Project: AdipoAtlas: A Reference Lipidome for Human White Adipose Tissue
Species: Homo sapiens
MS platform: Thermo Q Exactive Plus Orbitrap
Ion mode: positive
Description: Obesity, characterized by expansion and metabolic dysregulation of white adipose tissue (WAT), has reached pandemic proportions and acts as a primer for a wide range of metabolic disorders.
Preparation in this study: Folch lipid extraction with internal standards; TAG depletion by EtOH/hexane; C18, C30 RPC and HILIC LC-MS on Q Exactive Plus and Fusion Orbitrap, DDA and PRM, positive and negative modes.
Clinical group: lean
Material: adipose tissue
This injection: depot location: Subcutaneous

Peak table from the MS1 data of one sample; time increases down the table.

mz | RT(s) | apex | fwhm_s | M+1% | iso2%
870.298 | 370 | 4.1e5 | 4 | - | -
400.078 | 370 | 1.7e6 | 12 | - | -
667.989 | 370 | 1.4e6 | 12 | - | -
501.259 | 370 | 1.3e6 | 10 | 48 | -
978.577 | 370 | 1.1e6 | 6 | - | -
790.460 | 370 | 1.0e6 | 13 | - | -
788.295 | 370 | 7.0e5 | 3 | 99 | -
678.980 | 370 | 6.8e5 | 6 | - | -
686.956 | 370 | 6.7e5 | 4 | - | -
981.597 | 370 | 6.2e5 | 5 | - | -
209.102 | 370 | 6.0e5 | 8 | - | -
427.991 | 370 | 5.5e5 | 7 | - | -
812.556 | 371 | 2.5e6 | 7 | 55 | -
768.959 | 371 | 8.4e5 | 4 | - | -
760.481 | 371 | 7.7e5 | 3 | - | -
632.977 | 371 | 7.5e5 | 6 | - | -
850.961 | 371 | 7.2e5 | 6 | - | -
937.574 | 371 | 6.2e5 | 6 | - | -
493.013 | 371 | 4.6e5 | 6 | - | -
162.941 | 371 | 4.0e5 | 6 | - | -
215.088 | 371 | 3.8e5 | 10 | - | -
284.972 | 371 | 2.8e6 | 20 | - | -
244.954 | 371 | 1.5e6 | 8 | - | -
329.007 | 371 | 9.1e5 | 10 | - | -
556.996 | 371 | 8.9e5 | 7 | - | -
1062.596 | 371 | 7.8e5 | 3 | 48 | -
201.011 | 371 | 7.7e5 | 9 | - | -
1060.581 | 371 | 7.3e5 | 5 | - | -
938.792 | 371 | 6.4e5 | 3 | - | -
572.956 | 371 | 5.6e5 | 5 | - | -
185.115 | 371 | 4.7e5 | 9 | - | -
681.989 | 371 | 4.5e5 | 5 | - | -
940.601 | 372 | 2.0e6 | 5 | 46 | -
498.781 | 372 | 9.2e5 | 13 | - | -
353.976 | 372 | 9.1e5 | 7 | - | -
364.953 | 372 | 8.2e5 | 9 | - | -
392.989 | 372 | 7.9e5 | 5 | - | -
763.992 | 372 | 7.9e5 | 4 | - | -
852.550 | 372 | 7.4e5 | 8 | - | -
514.267 | 372 | 6.6e5 | 8 | 67 | -
326.957 | 372 | 6.4e5 | 4 | - | -
812.473 | 372 | 6.1e5 | 3 | - | -
1102.592 | 372 | 4.4e5 | 5 | - | -
772.972 | 372 | 3.9e5 | 7 | - | -
854.567 | 372 | 1.7e6 | 5 | 63 | -
727.956 | 372 | 1.2e6 | 2 | - | -
468.971 | 372 | 1.0e6 | 7 | - | -
550.975 | 372 | 8.0e5 | 6 | - | -
979.581 | 372 | 6.1e5 | 6 | - | -
446.956 | 372 | 5.0e5 | 7 | - | -
1022.602 | 372 | 4.9e5 | 4 | - | -
979.529 | 372 | 3.9e5 | 9 | - | -
186.978 | 372 | 3.5e5 | 3 | - | -
187.013 | 372 | 2.9e5 | 5 | - | -
938.585 | 373 | 2.1e6 | 6 | 56 | -
1116.569 | 373 | 1.4e6 | 4 | 51 | -
271.973 | 373 | 1.2e6 | 9 | - | -
815.788 | 373 | 8.4e5 | 2 | 51 | -
490.963 | 373 | 8.1e5 | 7 | - | -
884.574 | 373 | 7.3e5 | 5 | - | -
164.921 | 373 | 6.9e5 | 10 | - | -
1020.588 | 373 | 6.7e5 | 4 | - | -
263.985 | 373 | 6.2e5 | 10 | - | -
844.762 | 373 | 6.1e5 | 2 | - | -
857.291 | 373 | 6.0e5 | 4 | - | -
885.764 | 373 | 5.5e5 | 3 | - | -
474.992 | 373 | 4.9e5 | 5 | - | -
631.785 | 373 | 4.8e5 | 5 | - | -
966.577 | 373 | 4.4e5 | 3 | - | -
299.183 | 373 | 3.9e5 | 6 | - | -
803.760 | 373 | 3.9e5 | 3 | - | -
201.991 | 373 | 3.2e5 | 3 | - | -
363.960 | 373 | 2.6e5 | 6 | - | -
1034.565 | 373 | 2.8e6 | 4 | 37 | 19
802.571 | 373 | 1.3e6 | 8 | 48 | -
774.786 | 373 | 1.0e6 | 5 | 62 | -
733.784 | 373 | 8.4e5 | 3 | - | -
345.988 | 373 | 8.3e5 | 5 | - | -
936.569 | 373 | 8.2e5 | 6 | - | -
796.800 | 373 | 7.4e5 | 2 | 61 | -
610.780 | 373 | 6.3e5 | 6 | 61 | -
873.568 | 373 | 4.4e5 | 3 | - | -
789.057 | 373 | 4.0e5 | 5 | - | -
853.555 | 373 | 3.8e5 | 6 | - | -
781.593 | 373 | 3.8e5 | 5 | - | -
795.791 | 373 | 3.8e5 | 3 | - | -
189.970 | 373 | 3.5e5 | 4 | - | -
934.554 | 373 | 3.4e5 | 5 | - | -
922.591 | 373 | 2.9e5 | 3 | - | -
784.772 | 373 | 2.8e5 | 3 | - | -
280.954 | 374 | 2.0e6 | 15 | - | -
632.793 | 374 | 1.0e6 | 4 | 53 | -
509.312 | 374 | 8.4e5 | 6 | - | -
755.797 | 374 | 6.8e5 | 4 | 57 | -
769.582 | 374 | 5.7e5 | 4 | - | -
804.530 | 374 | 5.1e5 | 3 | - | -
612.985 | 374 | 4.4e5 | 10 | - | -
905.579 | 374 | 3.2e5 | 4 | - | -
871.061 | 374 | 2.8e5 | 5 | - | -
304.965 | 374 | 2.7e5 | 4 | - | -
